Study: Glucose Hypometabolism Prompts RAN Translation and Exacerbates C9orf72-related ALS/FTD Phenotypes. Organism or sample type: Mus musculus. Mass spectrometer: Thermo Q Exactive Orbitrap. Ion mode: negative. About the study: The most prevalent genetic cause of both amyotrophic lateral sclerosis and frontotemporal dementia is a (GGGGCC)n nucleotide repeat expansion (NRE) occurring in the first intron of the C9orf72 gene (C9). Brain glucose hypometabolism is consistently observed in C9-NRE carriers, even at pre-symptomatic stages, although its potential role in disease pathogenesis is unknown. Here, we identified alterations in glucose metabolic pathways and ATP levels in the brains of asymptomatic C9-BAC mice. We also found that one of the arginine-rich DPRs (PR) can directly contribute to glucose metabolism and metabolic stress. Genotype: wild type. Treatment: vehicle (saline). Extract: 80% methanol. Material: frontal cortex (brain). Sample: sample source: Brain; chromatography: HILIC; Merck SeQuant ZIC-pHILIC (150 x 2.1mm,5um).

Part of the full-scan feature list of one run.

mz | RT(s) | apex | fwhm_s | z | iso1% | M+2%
145.014 | 604 | 3.9e5 | 4 | - | - | -
292.035 | 606 | 5.5e5 | 11 | 1 | 8 | 3
227.065 | 606 | 4.5e5 | 14 | 1 | 9 | -
145.107 | 606 | 4.0e5 | 11 | - | - | -
130.087 | 607 | 6.8e5 | 38 | - | - | -
102.056 | 608 | 1.1e7 | 5 | 1 | 7 | -
124.002 | 608 | 9.5e5 | 15 | - | - | -
146.059 | 608 | 8.9e5 | 12 | 1 | 6 | -
291.131 | 608 | 8.2e5 | 11 | 1 | 14 | -
123.970 | 608 | 7.9e5 | 15 | - | - | -
145.062 | 609 | 1.2e8 | 12 | 1 | 0 | 1
146.065 | 609 | 6.9e6 | 12 | 1 | 2 | 1
127.051 | 609 | 3.9e6 | 9 | 1 | 5 | -
270.076 | 609 | 1.9e6 | 12 | 1 | 7 | 7
102.056 | 611 | 1.7e7 | 8 | 1 | 5 | -
170.997 | 611 | 1.1e6 | 13 | - | - | -
298.023 | 611 | 9.0e5 | 25 | - | - | -
145.066 | 611 | 6.3e5 | 13 | - | - | -
145.108 | 611 | 3.8e5 | 15 | - | - | -
124.007 | 613 | 2.4e8 | 13 | 1 | 0 | 5
125.010 | 613 | 5.5e6 | 13 | - | - | -
125.006 | 613 | 2.0e6 | 13 | - | - | -
79.957 | 613 | 8.5e5 | 13 | - | - | -
125.004 | 613 | 8.2e5 | 14 | - | - | -
374.036 | 613 | 3.8e5 | 11 | 1 | 6 | -
249.022 | 614 | 2.7e7 | 11 | 1 | 4 | 9
499.051 | 614 | 3.1e6 | 9 | 1 | 12 | 17
624.065 | 614 | 1.3e6 | 8 | 1 | 15 | 20
749.079 | 614 | 7.8e5 | 9 | 1 | 20 | 27
874.094 | 614 | 4.1e5 | 11 | 1 | 47 | 37
124.043 | 616 | 1.1e6 | 11 | - | - | -
116.071 | 616 | 4.8e5 | 69 | - | - | -
206.010 | 616 | 4.8e5 | 18 | - | - | -
308.098 | 618 | 3.0e6 | 13 | 1 | 12 | 2
433.113 | 618 | 1.5e6 | 12 | 1 | 16 | 3
89.024 | 621 | 8.0e6 | 10 | - | - | -
572.079 | 622 | 1.1e6 | 12 | 1 | 20 | 5
155.001 | 623 | 2.9e6 | 43 | - | - | -
141.017 | 623 | 1.9e6 | 60 | - | - | -
119.035 | 624 | 4.9e6 | 54 | - | - | -
74.025 | 624 | 1.4e6 | 5 | 1 | 3 | -
89.024 | 627 | 7.4e6 | 7 | - | - | -
131.046 | 627 | 3.0e6 | 11 | 1 | 4 | -
316.034 | 627 | 2.3e6 | 24 | 1 | 9 | 5
297.972 | 627 | 1.8e6 | 16 | - | - | -
662.101 | 627 | 1.6e6 | 12 | 1 | 22 | 7
350.113 | 628 | 7.0e5 | 11 | 1 | 12 | 4
225.099 | 629 | 2.3e6 | 12 | 1 | 9 | -
74.025 | 629 | 1.9e6 | 9 | 1 | 2 | -
254.015 | 631 | 2.0e6 | 16 | 1 | 6 | -
236.004 | 631 | 4.8e5 | 17 | 1 | 9 | -
179.056 | 631 | 3.9e5 | 12 | - | - | -
172.958 | 632 | 6.6e5 | 17 | - | - | -
214.048 | 633 | 1.2e7 | 11 | 1 | 6 | 1
104.035 | 633 | 2.9e6 | 4 | - | - | -
406.075 | 633 | 5.3e5 | 9 | 1 | 13 | -
195.051 | 634 | 5.4e6 | 10 | 1 | 7 | 2
101.024 | 634 | 6.5e5 | 40 | - | - | -
388.013 | 634 | 4.1e5 | 11 | 1 | 13 | -
296.062 | 635 | 1.0e6 | 7 | 1 | 10 | -
278.051 | 635 | 4.9e5 | 7 | 1 | 10 | -
278.000 | 637 | 7.3e5 | 9 | - | - | -
165.040 | 638 | 1.8e6 | 13 | 1 | 5 | -
104.035 | 639 | 9.6e6 | 11 | 1 | 4 | 1
208.934 | 639 | 2.8e6 | 7 | - | - | -
210.931 | 639 | 1.2e6 | 7 | - | - | -
185.012 | 639 | 1.1e6 | 15 | 1 | 5 | 6
96.970 | 640 | 5.4e6 | 5 | - | - | -
239.115 | 640 | 3.3e6 | 11 | 1 | 10 | -
174.088 | 640 | 5.6e5 | 8 | 1 | 9 | -
318.076 | 642 | 1.2e6 | 7 | - | - | -
348.086 | 642 | 7.7e5 | 13 | 1 | 15 | 5
377.085 | 642 | 6.4e5 | 10 | 1 | 14 | 34
189.004 | 643 | 1.0e6 | 20 | - | - | -
145.014 | 643 | 9.1e5 | 19 | - | - | -
130.087 | 643 | 5.6e5 | 7 | - | - | -
471.070 | 643 | 3.8e5 | 10 | 1 | 12 | -
191.019 | 644 | 4.8e6 | 36 | 1 | 7 | -
208.986 | 644 | 4.3e6 | 18 | 1 | 6 | 33
129.019 | 644 | 3.0e6 | 36 | 1 | 6 | 1
147.030 | 644 | 2.9e6 | 35 | 1 | 6 | 1
173.009 | 644 | 2.7e6 | 28 | 1 | 7 | -
130.957 | 644 | 5.8e5 | 6 | - | - | -
132.868 | 644 | 4.5e5 | 13 | - | - | -
161.009 | 644 | 4.2e5 | 17 | 1 | 7 | -
226.996 | 645 | 3.4e7 | 14 | 1 | 7 | 34
226.012 | 645 | 2.5e6 | 14 | 1 | 8 | 36
424.033 | 645 | 1.4e6 | 12 | 1 | 13 | -
99.009 | 645 | 1.1e6 | 18 | 1 | 5 | -
111.009 | 645 | 8.8e5 | 29 | 1 | 7 | -
112.988 | 645 | 3.8e5 | 9 | - | - | -
85.029 | 645 | 3.7e5 | 24 | - | - | -
96.970 | 646 | 9.1e6 | 8 | 1 | 1 | 38
142.998 | 646 | 1.4e6 | 19 | 1 | 7 | -
382.032 | 646 | 4.7e5 | 11 | - | - | -
89.024 | 647 | 7.9e6 | 23 | - | - | -
693.118 | 647 | 3.4e6 | 9 | 1 | 27 | 6
538.082 | 647 | 1.2e6 | 11 | 1 | 17 | 5
87.009 | 647 | 6.7e5 | 124 | - | - | -
536.066 | 647 | 6.4e5 | 12 | 1 | 18 | -
404.014 | 647 | 3.9e5 | 14 | - | - | -
346.055 | 649 | 4.6e7 | 13 | 1 | 11 | 2
218.035 | 649 | 3.3e6 | 12 | 1 | 6 | 32
529.121 | 649 | 7.1e5 | 11 | 1 | 19 | -
168.043 | 650 | 3.3e6 | 13 | 1 | 5 | -
242.080 | 651 | 3.8e6 | 15 | 1 | 7 | 2
286.060 | 653 | 2.4e6 | 13 | 1 | 9 | 5
653.139 | 655 | 1.6e6 | 11 | 1 | 26 | 9
88.004 | 657 | 6.2e5 | 222 | - | - | -
155.001 | 658 | 2.1e6 | 12 | - | - | -
130.087 | 658 | 5.9e5 | 15 | - | - | -
386.002 | 659 | 7.1e5 | 7 | 1 | 12 | 92
306.076 | 661 | 6.4e7 | 12 | 1 | 11 | 4
270.946 | 661 | 2.2e6 | 13 | 1 | 7 | 95
613.159 | 661 | 1.7e6 | 10 | 1 | 24 | 11
328.058 | 661 | 6.1e5 | 13 | 1 | 13 | -
155.001 | 663 | 2.2e6 | 5 | - | - | -
254.951 | 665 | 1.8e6 | 7 | 1 | 7 | 98
482.108 | 665 | 3.6e5 | 13 | 1 | 18 | -
89.024 | 667 | 7.0e6 | 11 | - | - | -
365.035 | 667 | 6.4e5 | 20 | - | - | -
141.017 | 668 | 1.4e6 | 18 | - | - | -
338.073 | 668 | 8.0e5 | 12 | 1 | 14 | -
101.024 | 668 | 6.3e5 | 14 | - | - | -
146.091 | 669 | 7.8e5 | 9 | 1 | 6 | -
119.035 | 670 | 5.0e6 | 7 | - | - | -
146.046 | 671 | 2.6e8 | 11 | 1 | 6 | 1
102.056 | 671 | 5.1e6 | 9 | 1 | 4 | -
322.077 | 671 | 1.6e6 | 12 | 1 | 14 | -
253.002 | 671 | 1.2e6 | 19 | 1 | 8 | -
315.081 | 671 | 1.2e6 | 11 | 1 | 15 | -
147.043 | 671 | 9.7e5 | 12 | - | - | -
344.059 | 671 | 7.1e5 | 11 | 1 | 19 | -
228.049 | 671 | 5.1e5 | 15 | - | - | -
375.002 | 671 | 5.0e5 | 7 | - | - | -
175.024 | 672 | 2.8e8 | 15 | 1 | 7 | 1
359.042 | 672 | 1.9e7 | 13 | 1 | 13 | 3
128.035 | 672 | 1.8e7 | 19 | 1 | 5 | 1
174.017 | 672 | 5.2e6 | 24 | - | - | -
358.046 | 672 | 4.6e6 | 13 | - | - | -
115.003 | 672 | 3.3e6 | 24 | 1 | 5 | -
375.037 | 672 | 7.8e5 | 18 | - | - | -
437.019 | 672 | 5.9e5 | 14 | 1 | 21 | -
190.035 | 672 | 5.2e5 | 15 | - | - | -
142.998 | 672 | 4.8e5 | 21 | - | - | -
168.028 | 672 | 4.8e5 | 13 | - | - | -
393.013 | 672 | 4.2e5 | 9 | 1 | 19 | -
129.019 | 674 | 1.5e6 | 8 | - | - | -
99.009 | 674 | 5.7e5 | 22 | - | - | -
351.056 | 675 | 2.2e7 | 12 | 1 | 13 | 3
350.049 | 675 | 6.2e5 | 17 | - | - | -
373.038 | 675 | 5.1e5 | 9 | - | - | -
175.084 | 676 | 7.7e5 | 13 | 1 | 8 | -
111.009 | 676 | 4.0e5 | 34 | - | - | -
102.056 | 678 | 2.0e6 | 8 | - | - | -
101.024 | 678 | 1.3e6 | 13 | 1 | 8 | -
160.061 | 678 | 1.1e6 | 9 | - | - | -
116.071 | 678 | 4.9e5 | 104 | - | - | -
367.051 | 679 | 2.0e6 | 21 | 1 | 14 | 4
385.062 | 679 | 9.7e5 | 21 | 1 | 16 | 2
382.550 | 679 | 5.7e5 | 15 | 2 | 29 | -
88.040 | 681 | 8.8e5 | 5 | - | - | -
129.019 | 682 | 1.4e6 | 7 | - | - | -
308.062 | 683 | 3.7e6 | 11 | 1 | 12 | 2
101.024 | 683 | 1.2e6 | 8 | - | - | -
78.959 | 684 | 1.4e6 | 5 | - | - | -
287.049 | 684 | 9.0e5 | 9 | 1 | 11 | -
363.073 | 684 | 8.8e5 | 12 | 1 | 14 | -
114.019 | 684 | 8.6e5 | 7 | 1 | 6 | -
214.033 | 684 | 3.7e5 | 12 | - | - | -
324.057 | 684 | 3.7e5 | 13 | 1 | 14 | -
132.030 | 685 | 1.6e8 | 11 | 1 | 0 | 1
133.033 | 685 | 7.2e6 | 11 | 1 | 2 | 1
89.024 | 685 | 6.5e6 | 8 | - | - | -
88.040 | 685 | 1.5e6 | 11 | 1 | 2 | -
274.104 | 687 | 1.0e6 | 9 | 1 | 13 | -
110.985 | 688 | 1.2e7 | 11 | 1 | 1 | 1
218.067 | 688 | 2.3e6 | 11 | 1 | 9 | -
287.017 | 688 | 2.2e6 | 12 | 1 | 9 | -
78.959 | 688 | 1.6e6 | 16 | - | - | -
244.022 | 688 | 1.2e6 | 9 | 1 | 8 | -
285.001 | 688 | 9.1e5 | 11 | 1 | 7 | -
364.994 | 688 | 6.9e5 | 13 | 1 | 10 | -
328.973 | 688 | 5.6e5 | 13 | 1 | 10 | -
266.939 | 688 | 5.5e5 | 11 | - | - | -
131.989 | 688 | 4.4e5 | 11 | - | - | -
239.077 | 689 | 5.5e7 | 12 | 1 | 9 | 2
179.056 | 689 | 2.8e7 | 12 | 1 | 7 | 1
188.962 | 689 | 1.8e6 | 8 | - | - | -
222.977 | 689 | 1.4e6 | 8 | - | - | -
132.025 | 689 | 1.1e6 | 12 | - | - | -
282.944 | 689 | 1.0e6 | 8 | - | - | -
215.032 | 689 | 8.5e5 | 12 | 1 | 8 | 38
114.019 | 689 | 6.8e5 | 11 | - | - | -
132.071 | 689 | 5.4e5 | 14 | - | - | -
225.061 | 689 | 5.2e5 | 13 | 1 | 10 | -
303.012 | 689 | 5.0e5 | 12 | 1 | 15 | -
291.048 | 690 | 1.8e6 | 8 | 1 | 8 | 1
207.014 | 690 | 5.0e5 | 24 | - | - | -
367.105 | 690 | 4.5e5 | 8 | 1 | 18 | -
580.121 | 690 | 3.6e5 | 10 | 1 | 25 | -
273.038 | 691 | 3.2e7 | 10 | 1 | 8 | 2
449.070 | 691 | 3.1e6 | 10 | 1 | 15 | 4
155.001 | 691 | 2.1e6 | 31 | - | - | -
165.019 | 691 | 1.2e6 | 14 | 1 | 10 | -
209.030 | 691 | 1.1e6 | 31 | - | - | -
547.083 | 691 | 5.1e5 | 7 | 1 | 18 | -
231.062 | 693 | 1.8e6 | 11 | 1 | 9 | -
252.004 | 693 | 3.7e5 | 8 | - | - | -
129.019 | 694 | 1.9e6 | 20 | 1 | 7 | -
112.051 | 694 | 1.3e6 | 22 | - | - | -
320.075 | 694 | 4.7e5 | 10 | 1 | 8 | -
188.056 | 695 | 2.1e7 | 10 | 1 | 8 | 1
364.088 | 695 | 7.5e5 | 8 | 1 | 19 | -
281.030 | 696 | 1.8e6 | 8 | 1 | 5 | -
261.072 | 696 | 1.3e6 | 10 | 1 | 11 | -
140.012 | 697 | 2.7e7 | 12 | - | - | -
155.001 | 697 | 1.9e6 | 10 | - | - | -
130.087 | 697 | 6.1e5 | 18 | - | - | -
145.050 | 697 | 4.8e5 | 12 | 1 | 8 | -
222.015 | 697 | 3.7e5 | 13 | - | - | -
161.045 | 700 | 5.5e6 | 10 | 1 | 6 | 1
382.100 | 700 | 7.0e5 | 9 | 1 | 14 | -
135.030 | 701 | 1.5e6 | 22 | 1 | 5 | -
204.051 | 701 | 6.6e5 | 7 | 1 | 7 | -
300.048 | 701 | 5.2e5 | 19 | - | - | -
347.038 | 701 | 3.7e5 | 6 | - | - | -
89.024 | 702 | 5.5e6 | 7 | - | - | -
229.011 | 703 | 7.9e6 | 10 | 1 | 5 | 2
171.006 | 703 | 5.0e6 | 10 | 1 | 3 | -
350.072 | 703 | 4.5e5 | 6 | 1 | 11 | -
156.030 | 703 | 3.9e5 | 5 | - | - | -
401.025 | 703 | 3.7e5 | 7 | 1 | 11 | -
346.054 | 706 | 1.4e6 | 11 | 1 | 10 | 4
130.087 | 706 | 6.2e5 | 23 | - | - | -
175.043 | 708 | 4.6e7 | 5 | - | - | -
404.059 | 708 | 9.7e5 | 8 | 1 | 12 | -
558.064 | 709 | 1.9e6 | 13 | 1 | 22 | 3
174.068 | 709 | 3.6e5 | 17 | - | - | -
174.101 | 711 | 2.8e6 | 16 | - | - | -
256.044 | 711 | 5.4e5 | 18 | - | - | -
175.038 | 712 | 3.3e6 | 16 | - | - | -
88.040 | 712 | 1.5e6 | 7 | 1 | 4 | -
174.040 | 713 | 9.0e8 | 14 | 1 | 7 | 1
130.051 | 713 | 1.7e7 | 8 | 1 | 6 | 1
349.088 | 713 | 4.4e6 | 14 | 1 | 12 | 3
371.070 | 713 | 2.1e6 | 14 | 1 | 12 | 2
115.003 | 713 | 2.1e6 | 8 | 1 | 4 | -
114.019 | 714 | 7.0e6 | 14 | - | - | -
156.030 | 714 | 4.7e6 | 18 | 1 | 7 | -
112.040 | 714 | 1.9e6 | 14 | - | - | -
174.034 | 715 | 1.9e7 | 8 | - | - | -
173.727 | 715 | 4.7e5 | 13 | - | - | -
128.035 | 718 | 6.7e6 | 71 | - | - | -
88.040 | 718 | 1.2e6 | 5 | - | - | -
323.028 | 718 | 1.1e6 | 14 | 1 | 10 | -
426.022 | 723 | 3.9e6 | 12 | 1 | 11 | 3
154.014 | 724 | 3.6e5 | 33 | - | - | -
333.059 | 725 | 1.0e6 | 12 | 1 | 14 | -
445.052 | 726 | 1.7e6 | 11 | 1 | 13 | 4
89.024 | 729 | 5.6e6 | 12 | - | - | -
112.051 | 729 | 1.1e6 | 15 | - | - | -
130.087 | 729 | 6.0e5 | 12 | 1 | 8 | -
87.009 | 729 | 4.8e5 | 63 | - | - | -
101.024 | 730 | 8.3e5 | 22 | - | - | -
112.985 | 731 | 4.1e5 | 24 | - | - | -
366.067 | 731 | 3.7e5 | 14 | 1 | 15 | -
96.969 | 732 | 4.0e6 | 4 | - | - | -
606.073 | 732 | 3.8e6 | 12 | 1 | 20 | 5
347.039 | 732 | 3.1e6 | 11 | 1 | 10 | 2
191.019 | 732 | 2.9e6 | 19 | 1 | 8 | 2
209.030 | 732 | 1.1e6 | 16 | 1 | 7 | -
272.017 | 736 | 1.6e6 | 9 | 1 | 7 | -
288.996 | 736 | 9.6e5 | 10 | 1 | 8 | -
445.016 | 736 | 7.3e5 | 9 | 1 | 15 | 4
307.007 | 736 | 6.7e5 | 9 | 1 | 6 | -
98.974 | 736 | 5.2e5 | 5 | - | - | -
78.959 | 737 | 3.1e6 | 5 | - | - | -
174.947 | 739 | 1.2e6 | 18 | - | - | -
135.030 | 739 | 1.1e6 | 6 | - | - | -
224.023 | 739 | 5.0e5 | 12 | 1 | 7 | -
412.882 | 739 | 4.1e5 | 29 | - | - | -
194.946 | 740 | 6.3e7 | 12 | 1 | 0 | 2
176.936 | 740 | 2.1e7 | 12 | 1 | 0 | 2
292.923 | 740 | 1.6e7 | 12 | 1 | 1 | 2
229.011 | 740 | 3.5e6 | 16 | 1 | 6 | 2
326.988 | 740 | 2.4e6 | 14 | 1 | 7 | 3
512.822 | 740 | 1.4e6 | 16 | 1 | 7 | 5
414.845 | 740 | 1.1e6 | 12 | 1 | 7 | -
112.051 | 740 | 8.8e5 | 43 | - | - | -
178.972 | 740 | 7.7e5 | 30 | - | - | -
216.928 | 740 | 5.8e5 | 18 | - | - | -
314.905 | 740 | 5.0e5 | 20 | - | - | -
132.946 | 740 | 4.3e5 | 18 | - | - | -
78.959 | 741 | 3.0e6 | 10 | - | - | -
390.900 | 741 | 1.9e6 | 14 | - | - | -
156.990 | 741 | 4.5e5 | 25 | - | - | -
488.876 | 741 | 4.4e5 | 14 | - | - | -
424.965 | 741 | 3.7e5 | 12 | - | - | -
96.969 | 742 | 5.9e7 | 12 | 1 | 0 | -
610.799 | 742 | 3.8e5 | 20 | 1 | 7 | -
73.029 | 744 | 5.8e5 | 7 | - | - | -
130.087 | 744 | 5.6e5 | 13 | - | - | -
322.044 | 744 | 4.6e5 | 15 | 1 | 16 | -
117.019 | 745 | 2.3e7 | 13 | 1 | 4 | 1
99.009 | 745 | 3.6e5 | 24 | - | - | -
89.024 | 746 | 5.4e6 | 21 | - | - | -
135.030 | 746 | 1.1e6 | 6 | - | - | -
129.019 | 747 | 2.1e6 | 31 | 1 | 6 | 1
245.006 | 747 | 7.0e5 | 14 | 1 | 6 | -
147.030 | 749 | 1.7e7 | 14 | 1 | 6 | 1
303.052 | 749 | 4.5e5 | 10 | 1 | 11 | -
259.022 | 750 | 6.3e5 | 18 | 1 | 8 | -
196.894 | 752 | 4.4e5 | 24 | - | - | -
103.003 | 754 | 3.9e5 | 8 | - | - | -
560.139 | 755 | 6.7e5 | 13 | 1 | 19 | 5
89.024 | 756 | 5.0e6 | 6 | - | - | -
130.087 | 756 | 5.9e5 | 30 | - | - | -
88.004 | 759 | 5.5e5 | 32 | - | - | -
89.024 | 760 | 5.3e6 | 6 | - | - | -
289.033 | 763 | 6.7e5 | 12 | 1 | 7 | -
334.879 | 763 | 5.8e5 | 23 | 1 | 5 | -
160.025 | 764 | 6.0e5 | 12 | 1 | 5 | -
89.024 | 767 | 5.1e6 | 5 | - | - | -
254.913 | 769 | 1.3e6 | 21 | - | - | -
103.004 | 769 | 1.1e6 | 16 | 1 | 4 | -
135.030 | 771 | 2.5e6 | 30 | 1 | 4 | -
314.880 | 771 | 5.3e5 | 16 | - | - | -
207.014 | 772 | 9.9e5 | 45 | 1 | 7 | -
145.014 | 775 | 2.3e6 | 10 | 1 | 6 | -
101.024 | 775 | 1.2e6 | 37 | 1 | 5 | -
338.988 | 775 | 1.1e6 | 10 | 1 | 6 | 2
241.012 | 776 | 2.0e6 | 11 | 1 | 7 | 2
133.009 | 781 | 8.3e5 | 9 | - | - | -
133.053 | 781 | 4.9e5 | 5 | - | - | -
71.014 | 781 | 3.8e5 | 6 | - | - | -
230.991 | 781 | 3.7e5 | 16 | 1 | 3 | -
362.050 | 782 | 6.8e6 | 12 | 1 | 11 | 2
155.001 | 782 | 1.6e6 | 65 | - | - | -
133.006 | 782 | 3.9e5 | 6 | - | - | -
89.024 | 783 | 5.0e6 | 7 | - | - | -
133.014 | 785 | 1.7e8 | 12 | 1 | 5 | 1
275.021 | 785 | 9.6e6 | 10 | 1 | 9 | 2
308.992 | 785 | 2.2e6 | 10 | 1 | 8 | 4
274.025 | 785 | 2.0e6 | 9 | - | - | -
386.969 | 785 | 1.1e6 | 10 | 1 | 14 | -
316.954 | 788 | 4.9e5 | 28 | 1 | 5 | -
128.035 | 790 | 4.9e6 | 267 | - | - | -
565.047 | 790 | 2.9e6 | 12 | 1 | 19 | 5
116.007 | 792 | 6.7e5 | 14 | - | - | -
101.024 | 793 | 7.0e5 | 112 | - | - | -
130.087 | 795 | 6.2e5 | 17 | - | - | -
115.003 | 796 | 1.9e7 | 14 | - | - | -
314.965 | 796 | 1.3e6 | 22 | 1 | 10 | 4
89.024 | 797 | 5.2e6 | 15 | - | - | -
71.014 | 797 | 9.7e5 | 15 | 1 | 4 | -
88.004 | 797 | 5.6e5 | 19 | - | - | -
236.988 | 800 | 8.3e5 | 22 | - | - | -
147.030 | 800 | 3.9e5 | 258 | - | - | -
275.088 | 801 | 2.6e6 | 10 | 1 | 11 | 1
259.022 | 807 | 4.3e6 | 13 | 1 | 7 | 2
89.024 | 809 | 4.8e6 | 13 | - | - | -
336.999 | 809 | 4.8e5 | 12 | 1 | 8 | 4
155.002 | 810 | 1.5e6 | 8 | - | - | -
89.024 | 813 | 4.7e6 | 14 | - | - | -
207.014 | 814 | 1.5e6 | 20 | 1 | 7 | 2
155.002 | 814 | 1.5e6 | 35 | - | - | -
305.068 | 814 | 5.0e5 | 14 | 2 | 22 | -
135.030 | 815 | 3.9e6 | 33 | 1 | 4 | -
611.144 | 815 | 1.2e6 | 14 | 1 | 26 | 9
247.057 | 820 | 4.3e5 | 12 | 1 | 9 | -
184.985 | 823 | 4.9e5 | 21 | 1 | 4 | -
174.947 | 827 | 5.7e5 | 47 | - | - | -
252.924 | 827 | 4.4e5 | 39 | - | - | -
96.969 | 828 | 1.5e6 | 46 | - | - | -
195.992 | 832 | 6.7e5 | 12 | 1 | 4 | 4
236.023 | 835 | 2.1e6 | 12 | 1 | 8 | 4
89.024 | 838 | 4.2e6 | 24 | - | - | -
303.083 | 847 | 1.3e7 | 17 | 1 | 12 | 2
285.072 | 847 | 2.5e6 | 17 | 1 | 12 | 2
401.060 | 847 | 2.4e6 | 17 | 1 | 13 | 3
607.173 | 847 | 1.8e6 | 13 | 1 | 24 | 6
205.035 | 847 | 8.2e5 | 30 | 1 | 7 | -
88.004 | 847 | 5.2e5 | 18 | - | - | -
89.024 | 848 | 4.1e6 | 10 | - | - | -
353.004 | 852 | 2.0e6 | 13 | 1 | 8 | 3
261.072 | 856 | 6.6e5 | 12 | 1 | 11 | 3
89.024 | 857 | 3.6e6 | 5 | - | - | -
289.067 | 860 | 1.0e6 | 11 | 1 | 11 | 2
247.057 | 860 | 7.2e5 | 11 | 1 | 9 | 3
89.024 | 861 | 4.3e6 | 14 | - | - | -
96.960 | 864 | 1.4e6 | 5 | - | - | -
88.988 | 865 | 6.6e5 | 13 | 1 | 3 | -
442.016 | 866 | 1.3e6 | 16 | - | - | -
401.050 | 866 | 9.2e5 | 13 | 1 | 12 | 4
166.975 | 866 | 7.6e5 | 12 | 1 | 3 | 12
96.960 | 868 | 4.7e6 | 4 | - | - | -
88.004 | 869 | 5.2e5 | 37 | - | - | -
264.942 | 870 | 8.9e5 | 9 | 1 | 4 | 4
194.927 | 871 | 6.3e6 | 8 | - | - | -
